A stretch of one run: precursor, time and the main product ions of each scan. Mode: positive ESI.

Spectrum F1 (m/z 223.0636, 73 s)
56.965/0.19 58.052/0.04 65.965/0.03 73.047/0.14 89.886/0.05 91.058/0.14 107.002/0.05 112.991/0.04 131.002/0.43 149.012/1.00 164.930/0.20 167.022/0.19 172.028/0.05 207.033/0.15 209.011/0.25 219.141/0.16 220.106/0.04 223.065/0.36

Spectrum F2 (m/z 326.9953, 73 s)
136.931/0.07 142.982/0.05 149.013/0.02 154.942/0.12 154.982/0.23 168.998/0.05 172.953/0.10 172.992/0.08 180.998/0.11 196.008/0.02 199.008/0.47 211.008/0.20 222.947/0.02 228.979/0.42 229.018/1.00 246.989/0.21 247.030/0.03 270.006/0.03 303.317/0.04

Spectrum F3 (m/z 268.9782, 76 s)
131.002/0.08 149.012/0.15 177.007/0.22 250.881/0.07 268.977/1.00

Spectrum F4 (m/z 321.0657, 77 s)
136.931/0.16 137.055/0.04 154.942/0.18 154.982/0.15 172.953/0.18 180.998/0.06 190.963/0.05 199.008/0.19 211.008/0.12 228.978/1.00 229.018/0.58 246.989/0.41

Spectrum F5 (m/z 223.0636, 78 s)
56.965/0.17 73.047/0.09 75.044/0.03 91.058/0.12 100.992/0.05 112.991/0.08 131.002/0.42 149.012/1.00 164.930/0.06 167.023/0.20 207.034/0.14 209.012/0.17 217.993/0.03 223.065/0.30

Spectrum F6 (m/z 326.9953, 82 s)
136.931/0.07 142.981/0.06 154.941/0.10 154.982/0.29 168.997/0.06 172.952/0.07 172.993/0.09 180.997/0.10 190.962/0.02 196.008/0.02 199.008/0.57 211.008/0.25 224.192/0.02 228.980/0.31 229.018/1.00 229.045/0.03 246.989/0.13

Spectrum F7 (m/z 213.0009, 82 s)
88.076/0.11 113.000/0.15 156.975/0.29 174.985/0.14 182.990/0.24 201.002/0.13 213.001/1.00

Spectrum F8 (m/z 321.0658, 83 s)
54.077/0.05 131.002/0.07 136.932/0.17 149.013/0.09 154.942/0.23 154.982/0.25 159.155/0.04 168.998/0.08 172.952/0.19 180.998/0.10 190.963/0.07 199.008/0.44 211.008/0.18 216.853/0.05 219.224/0.17 219.245/0.06 228.979/1.00 229.018/0.76 246.989/0.44 251.849/0.05

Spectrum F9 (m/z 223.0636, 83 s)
55.041/0.04 56.965/0.23 73.047/0.20 91.058/0.16 98.976/0.05 100.992/0.06 112.991/0.06 131.002/0.56 149.012/1.00 164.930/0.08 167.023/0.25 172.028/0.07 207.033/0.18 209.011/0.25 223.065/0.45

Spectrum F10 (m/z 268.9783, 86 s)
75.885/0.04 93.885/0.04 131.002/0.13 149.013/0.24 177.007/0.18 195.018/0.10 250.880/0.06 268.977/1.00

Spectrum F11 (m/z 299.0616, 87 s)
73.047/0.05 281.050/0.05 283.029/0.20 285.028/0.09 299.061/1.00

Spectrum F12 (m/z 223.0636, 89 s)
56.965/0.18 73.047/0.18 75.044/0.07 91.058/0.14 100.992/0.05 119.002/0.04 131.002/0.50 149.012/1.00 164.930/0.14 167.023/0.27 169.955/0.05 172.027/0.07 193.830/0.04 207.033/0.14 209.011/0.22 219.142/0.18 223.066/0.37

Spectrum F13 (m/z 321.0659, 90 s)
136.931/0.07 149.932/0.06 154.942/0.15 154.982/0.26 168.996/0.06 172.953/0.15 172.991/0.06 180.997/0.09 199.008/0.45 211.008/0.22 214.138/0.05 223.045/0.08 228.978/0.66 229.018/1.00 242.247/0.05 246.988/0.31

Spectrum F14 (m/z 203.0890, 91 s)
108.800/0.04 134.811/0.05 146.734/0.05 171.055/1.00 203.088/0.92

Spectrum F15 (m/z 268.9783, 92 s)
131.002/0.17 142.946/0.05 149.012/0.27 167.023/0.07 177.007/0.21 195.018/0.10 224.180/0.04 268.978/1.00

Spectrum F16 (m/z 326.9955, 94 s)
138.026/0.04 142.982/0.05 154.942/0.08 154.981/0.28 168.998/0.06 172.952/0.04 172.993/0.08 180.998/0.08 199.008/0.48 211.008/0.20 224.191/0.05 228.980/0.21 229.019/1.00 246.988/0.08

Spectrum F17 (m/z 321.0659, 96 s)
55.952/0.05 131.001/0.05 136.931/0.12 154.942/0.17 154.982/0.21 168.998/0.06 172.015/0.06 172.952/0.14 172.992/0.10 180.998/0.12 199.008/0.39 211.008/0.20 224.198/0.08 228.979/0.51 229.018/1.00 246.988/0.30

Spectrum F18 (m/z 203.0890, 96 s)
54.928/0.04 171.055/1.00 203.088/0.77

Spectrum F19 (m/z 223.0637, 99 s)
51.069/0.03 56.965/0.18 73.047/0.14 80.918/0.04 91.058/0.14 93.055/0.04 98.975/0.05 100.991/0.05 131.002/0.42 132.946/0.04 149.012/1.00 167.022/0.21 172.028/0.06 191.001/0.04 194.079/0.04 194.102/0.03 207.033/0.12 209.012/0.28 223.066/0.28

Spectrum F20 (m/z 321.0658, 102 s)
89.885/0.04 136.931/0.10 154.941/0.09 154.982/0.20 168.997/0.06 172.952/0.10 172.992/0.07 180.997/0.11 199.008/0.39 211.007/0.23 219.217/0.14 228.979/0.41 229.019/1.00 246.989/0.22 303.321/0.05

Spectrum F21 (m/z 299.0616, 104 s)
222.916/0.04 224.977/0.05 281.053/0.06 283.030/0.14 285.029/0.10 299.061/1.00

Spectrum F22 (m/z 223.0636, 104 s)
56.965/0.22 57.980/0.03 73.047/0.15 75.044/0.04 80.017/0.03 91.058/0.15 100.991/0.05 112.991/0.06 131.002/0.46 145.114/0.04 149.012/1.00 162.181/0.04 167.023/0.27 172.028/0.05 198.793/0.03 207.034/0.16 209.011/0.22 223.065/0.35

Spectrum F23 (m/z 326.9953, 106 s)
79.049/0.04 154.941/0.06 154.982/0.25 172.954/0.06 172.992/0.13 180.998/0.14 196.010/0.06 199.008/0.59 211.009/0.31 224.183/0.06 228.978/0.17 229.019/1.00 246.989/0.08

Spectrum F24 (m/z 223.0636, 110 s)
56.965/0.20 73.047/0.12 91.058/0.11 100.992/0.05 112.991/0.08 119.002/0.04 131.002/0.46 149.012/1.00 167.022/0.23 172.029/0.07 191.002/0.04 207.033/0.13 209.012/0.18 217.993/0.20 223.067/0.27

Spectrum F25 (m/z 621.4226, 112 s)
74.097/1.00 108.994/0.04 147.187/0.07 158.169/0.04 183.162/0.49 185.160/0.12 220.279/0.12

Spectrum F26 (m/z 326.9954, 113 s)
142.982/0.05 154.982/0.31 172.992/0.09 180.998/0.10 199.008/0.51 211.007/0.25 220.223/0.07 220.244/0.09 228.978/0.14 229.019/1.00 246.990/0.10

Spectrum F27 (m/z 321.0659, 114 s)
136.931/0.06 154.941/0.09 154.982/0.26 168.998/0.06 180.997/0.13 199.008/0.49 211.008/0.23 224.192/0.07 224.214/0.05 228.980/0.37 229.019/1.00 246.988/0.18

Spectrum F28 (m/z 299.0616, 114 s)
57.962/0.05 73.047/0.05 87.916/0.04 138.840/0.05 233.243/0.06 281.052/0.07 283.031/0.18 285.028/0.08 299.062/1.00

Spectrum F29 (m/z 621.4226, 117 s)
74.097/1.00 132.069/0.04 132.963/0.04 147.186/0.10 183.162/0.50 185.159/0.13 303.330/0.12 592.669/0.04 604.536/0.05

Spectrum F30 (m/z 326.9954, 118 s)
83.098/0.05 146.935/0.04 149.012/0.06 154.982/0.27 156.057/0.05 168.998/0.07 172.992/0.07 180.997/0.09 199.008/0.57 211.007/0.17 219.119/0.08 219.143/0.08 227.852/0.05 228.977/0.17 229.019/1.00 235.290/0.06 246.986/0.04 303.338/0.05

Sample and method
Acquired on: Q Exactive HF
Preparation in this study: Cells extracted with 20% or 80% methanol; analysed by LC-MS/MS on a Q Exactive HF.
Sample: extract: 80% methanol; run type: medium control; medium: LB
Project: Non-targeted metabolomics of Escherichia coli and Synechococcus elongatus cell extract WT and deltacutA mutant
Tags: CutA, PII-like
